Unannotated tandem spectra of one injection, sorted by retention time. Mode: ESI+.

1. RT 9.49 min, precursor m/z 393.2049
129.990 15
158.965 12
215.883 2
226.948 13
257.942 16
258.085 12
284.737 4
284.909 11
300.192 4
323.268 12
347.023 9
349.307 12
391.166 11
391.233 10
391.279 23
393.209 100

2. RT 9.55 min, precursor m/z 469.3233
129.987 6
136.017 7
137.149 6
170.997 4
197.968 8
198.027 8
200.951 6
223.887 10
226.943 7
226.947 6
227.192 5
265.961 11
265.983 5
329.162 7
330.174 5
330.938 6
336.924 4
348.322 7
352.360 5
379.283 4
393.326 5
401.930 5
450.374 5
465.480 3
466.264 4
466.534 13
467.092 4
467.277 5
467.360 18
467.527 11
469.328 100

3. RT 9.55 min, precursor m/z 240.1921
90.972 8
109.098 10
123.119 12
125.091 10
128.102 11
152.107 12
153.156 3
163.146 13
164.076 10
181.156 17
182.159 14
222.180 8
240.196 100

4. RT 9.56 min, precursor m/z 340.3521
96.087 71
155.138 75
194.103 96
210.227 31
271.056 83
273.134 48
301.072 100
338.339 85
338.391 83
338.768 38

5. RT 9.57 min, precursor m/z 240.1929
89.055 8
125.101 8
152.107 3
158.962 12
181.156 15
183.090 7
183.203 2
208.181 1
209.104 5
222.220 5
240.195 100

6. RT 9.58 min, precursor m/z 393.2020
109.102 49
150.127 44
158.967 51
218.744 64
226.956 48
226.983 100
237.016 31
326.091 10
355.131 61
391.197 54
391.226 57

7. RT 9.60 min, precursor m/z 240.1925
123.084 18
126.096 16
152.109 21
180.188 19
181.155 33
182.157 17
234.267 11
240.196 100

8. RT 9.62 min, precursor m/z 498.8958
90.975 8
150.131 10
158.964 54
161.888 10
162.945 9
184.890 8
192.159 14
198.955 7
216.922 9
226.950 100
227.956 16
229.122 7
244.128 6
270.250 9
292.922 10
292.960 8
294.933 11
330.138 8
362.924 39
363.945 9
429.214 7
430.324 7
430.910 15
431.921 7
432.912 10
455.333 8
457.331 6
466.334 6
491.957 4
495.581 12
496.430 7
496.568 19
497.229 7
497.317 9
497.353 5

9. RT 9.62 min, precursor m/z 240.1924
92.023 10
97.099 10
125.096 9
166.126 8
181.158 8
182.164 8
184.141 6
218.043 9
226.784 1
228.039 6
238.080 9
240.195 100

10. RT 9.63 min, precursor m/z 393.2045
90.975 72
95.085 67
173.130 28
193.012 24
257.101 69
261.247 85
265.962 67
279.007 62
329.317 62
362.151 100
391.203 61

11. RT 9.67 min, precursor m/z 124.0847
105.954 42
106.955 24
124.086 100

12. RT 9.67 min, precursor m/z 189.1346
80.947 40
131.958 42
149.116 100
179.006 7
182.977 35

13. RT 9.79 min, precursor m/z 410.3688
93.066 15
94.023 16
94.942 11
121.105 12
123.118 14
137.131 15
140.102 11
164.150 18
168.134 15
169.142 14
184.172 16
184.891 14
201.165 11
210.182 18
216.917 10
226.219 20
263.217 12
268.256 16
292.263 11
315.309 16
321.329 14
327.317 12
334.307 12
338.346 35
339.350 13
341.283 13
348.329 40
350.342 18
358.306 11
371.150 12
376.320 61
376.364 26
377.328 16
393.348 15
408.353 15
410.373 100

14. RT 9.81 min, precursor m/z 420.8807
90.974 41
96.922 39
156.173 34
158.961 19
198.181 34
216.923 91
217.119 31
218.918 70
224.196 30
226.951 100
226.982 12
231.054 26
241.913 37
284.919 27
285.053 28
285.332 8
294.276 32
321.317 22
348.322 11
350.342 20
352.891 22
367.657 8
376.326 23
379.365 28
393.350 28
394.345 29
406.351 28
418.122 11
418.317 33
418.346 24
419.275 43

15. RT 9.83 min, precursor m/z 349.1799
111.115 8
123.037 7
125.134 9
153.122 8
164.144 8
230.066 6
240.227 5
279.083 5
284.784 4
290.730 3
305.275 8
321.314 6
333.328 4
343.912 8
344.008 5
345.734 3
349.184 100

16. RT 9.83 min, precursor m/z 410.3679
80.942 37
121.894 40
123.114 46
135.116 92
147.123 66
150.128 41
156.141 43
191.175 46
196.172 42
203.180 36
214.249 41
216.923 63
217.069 48
219.174 41
250.220 38
275.171 37
303.262 57
316.285 36
321.308 38
329.802 40
338.347 35
340.349 39
341.285 36
348.330 53
348.370 46
349.334 38
350.349 48
351.710 49
367.367 33
371.160 33
376.318 100
376.370 43
377.319 79
379.745 44
394.345 48
395.361 49

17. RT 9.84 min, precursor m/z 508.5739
158.963 9
245.105 8
252.261 9
256.295 7
257.261 8
270.316 6
282.325 7
284.331 9
284.905 4
298.349 10
299.341 6
300.354 9
320.857 7
329.242 3
345.379 3
371.149 7
404.788 8
434.181 3
439.155 7
469.326 6
469.400 9
475.298 9
492.474 10
505.536 4
506.306 8
506.387 8
506.664 8
508.580 100

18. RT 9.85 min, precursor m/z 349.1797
150.130 71
156.131 96
214.961 75
238.219 68
307.289 57
328.799 36
333.202 66
333.311 86
340.115 27
343.806 46
346.087 27
347.169 80
347.180 91
347.228 100

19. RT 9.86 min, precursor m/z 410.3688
95.082 31
127.108 21
147.116 25
204.183 65
205.083 34
216.926 22
219.216 32
224.206 22
226.219 24
228.172 21
228.226 29
274.887 22
275.234 28
294.236 25
319.220 28
321.317 22
331.301 36
333.322 28
338.340 67
339.351 67
343.024 22
348.324 27
350.335 25
356.302 21
363.267 22
366.384 36
367.368 26
368.377 24
371.150 26
372.171 25
374.320 25
376.314 100
377.320 52
393.355 77
394.358 25
408.272 23

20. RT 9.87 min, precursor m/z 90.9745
90.975 100

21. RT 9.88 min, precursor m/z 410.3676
95.090 22
149.127 25
150.122 26
158.977 30
161.132 26
163.142 23
189.161 22
196.206 25
218.923 27
222.224 27
226.174 23
231.210 23
238.213 36
262.224 27
268.272 23
275.241 27
278.244 22
291.281 23
304.269 23
306.331 21
333.321 23
334.310 25
338.345 43
348.326 48
349.335 22
350.336 23
351.342 24
358.308 22
366.449 27
367.370 36
376.318 100
377.319 38
393.349 36
394.358 23
407.352 21
408.335 22

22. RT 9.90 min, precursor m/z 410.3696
97.096 6
109.099 7
111.083 9
119.084 7
125.092 8
125.125 7
129.987 9
149.138 16
151.142 6
162.032 6
189.152 6
192.186 7
193.164 9
212.190 6
231.208 7
233.222 6
240.225 7
248.249 7
249.228 7
266.247 6
290.240 6
291.282 11
292.261 7
300.191 7
303.309 6
331.287 6
333.317 6
338.335 9
348.322 16
350.342 13
351.346 6
367.377 8
376.324 31
377.321 11
408.320 10
410.372 100

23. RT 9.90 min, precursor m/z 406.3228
135.001 20
174.930 13
178.186 11
243.947 9
268.088 12
310.909 17
347.307 12
360.323 31
361.322 23
363.344 10
374.314 12
404.242 15
404.327 13
406.327 100

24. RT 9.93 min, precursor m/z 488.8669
90.975 52
158.963 54
200.947 19
208.933 17
216.922 30
217.928 20
218.919 30
226.951 100
226.994 12
249.153 22
272.039 2
278.850 21
294.928 28
298.930 14
336.923 18
347.174 12
352.889 44
354.053 8
354.895 17
356.082 13
362.937 16
419.359 20
420.869 33
431.245 14
434.889 14
449.444 25
463.956 18
469.377 14
486.357 18

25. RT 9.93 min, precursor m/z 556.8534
90.977 34
115.107 26
200.949 30
210.085 26
216.925 57
226.953 100
227.951 60
243.928 27
284.911 37
298.318 28
299.164 32
311.299 33
336.927 26
351.019 39
352.895 48
353.900 32
358.143 36
358.863 32
362.934 52
363.929 36
366.904 29
420.886 59
422.883 32
423.235 32
469.921 48
486.230 25
486.344 22
492.795 27
514.055 35
515.893 34
550.601 26
553.633 22
554.393 41
554.626 26
554.868 48
555.290 32

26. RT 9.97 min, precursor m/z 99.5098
78.997 28
79.016 28
83.998 36
88.003 100
88.021 52
88.999 41
91.023 11
97.008 67
97.028 66
98.009 22

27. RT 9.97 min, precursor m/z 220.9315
90.975 100
91.086 12
92.978 17
95.971 17
130.999 17
139.989 13
156.186 19
160.073 19
170.961 10
171.967 16
180.961 13
198.961 17
204.932 14
210.953 21
214.911 10
216.024 18
219.160 14

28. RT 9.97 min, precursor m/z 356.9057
90.974 30
158.959 20
178.988 24
185.893 15
194.920 13
198.945 24
208.911 20
214.914 28
216.991 22
217.865 22
220.936 56
229.105 15
249.975 21
250.933 16
272.011 13
288.924 100
288.975 14
289.057 15
289.266 30
289.862 16
289.923 19
291.787 23
291.835 18
291.911 16
292.885 22
293.900 24
297.197 19
315.066 19
318.211 23
323.082 24
332.215 16
338.340 22
339.847 16
339.891 14
355.210 29
355.337 21

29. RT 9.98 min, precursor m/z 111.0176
78.995 22
79.017 24
82.022 25
83.011 14
83.996 23
84.944 18
87.003 53
88.002 65
88.022 58
89.000 26
89.935 22
91.006 24
91.023 27
95.031 21
97.008 77
97.027 58
98.004 26
98.959 16
99.011 22
100.010 100
100.032 26
101.010 43
102.030 18
106.009 33
108.022 27
109.018 30
111.021 19

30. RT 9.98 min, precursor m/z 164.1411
80.945 10
80.958 6
87.960 12
100.965 11
101.967 9
105.930 7
112.956 8
118.983 8
119.968 9
125.984 7
135.104 2
141.960 12
144.000 9
145.953 7
149.124 9
149.976 9
151.957 11
152.004 9
154.007 9
160.991 10
162.010 7
162.089 12
164.144 100

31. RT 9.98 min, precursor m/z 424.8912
90.977 11
164.926 9
175.024 16
183.098 13
186.923 19
198.936 15
214.919 19
220.936 59
221.935 15
226.945 10
229.030 14
232.927 28
250.938 13
282.901 13
286.894 14
286.946 12
288.921 100
289.155 13
289.917 10
292.910 9
295.191 10
300.931 17
306.885 15
313.214 10
316.870 10
356.843 10
362.892 18
362.924 14
366.887 14
376.333 10
378.897 11
380.888 17
381.890 16
395.790 10
397.852 18
418.827 11

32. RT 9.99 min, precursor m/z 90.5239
78.996 6
79.017 93
79.041 3
79.071 5
80.001 3
87.001 11
88.003 31
88.023 100
88.121 4
88.879 3
88.999 8

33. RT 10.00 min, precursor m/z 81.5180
75.008 8
79.017 100
79.048 10
79.112 7

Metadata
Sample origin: Homo sapiens
MS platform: maXis
This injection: extract: ethanol-water (1:1); material: hand skin swab; time: 4 months after first collection (Time2); method: maXis Impact, ESI positive
Project: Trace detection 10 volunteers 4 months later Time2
